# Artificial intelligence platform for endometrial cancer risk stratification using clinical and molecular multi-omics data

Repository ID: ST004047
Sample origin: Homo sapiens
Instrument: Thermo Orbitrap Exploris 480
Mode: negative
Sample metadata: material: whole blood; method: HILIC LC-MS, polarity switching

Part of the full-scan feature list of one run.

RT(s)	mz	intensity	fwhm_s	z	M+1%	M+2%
21	498.930	2.0e8	3	1	9	4
21	530.896	5.0e7	3	-	-	-
21	398.936	4.9e7	3	-	-	-
21	252.002	2.4e7	3	-	-	-
21	532.892	1.8e7	3	-	-	-
21	141.021	1.7e7	2	-	-	-
22	244.908	4.8e7	3	-	-	-
22	90.010	4.0e7	3	-	-	-
22	246.905	3.7e7	3	-	-	-
22	148.953	3.6e7	3	-	-	-
22	116.025	3.1e7	3	-	-	-
22	541.009	2.7e7	2	-	-	-
22	220.941	2.1e7	3	-	-	-
22	229.018	2.1e7	3	-	-	-
22	222.939	1.7e7	3	-	-	-
22	240.914	1.5e7	3	-	-	-
22	509.331	1.3e7	2	-	-	-
22	248.902	1.2e7	4	-	-	-
22	266.889	1.0e7	3	-	-	-
22	556.983	9.5e6	2	-	-	-
22	259.010	1.1e9	3	2	23	-
22	188.986	4.3e8	3	1	7	5
22	203.002	2.2e8	3	1	6	4
22	199.007	2.1e8	3	1	9	4
22	213.023	2.1e8	3	1	9	5
22	204.981	1.5e8	3	1	8	-
22	439.071	1.3e8	3	1	21	-
22	437.055	1.3e8	3	1	32	-
22	260.007	8.1e7	3	-	-	-
22	234.984	8.0e7	3	-	-	-
22	218.997	7.4e7	3	-	-	-
22	93.009	4.5e7	2	-	-	-
22	230.997	4.5e7	3	-	-	-
22	215.002	3.1e7	3	-	-	-
22	217.018	2.6e7	3	-	-	-
22	236.981	2.4e7	3	-	-	-
22	243.033	2.4e7	3	-	-	-
22	245.013	2.3e7	3	-	-	-
22	219.031	2.2e7	3	-	-	-
22	349.039	2.1e7	3	-	-	-
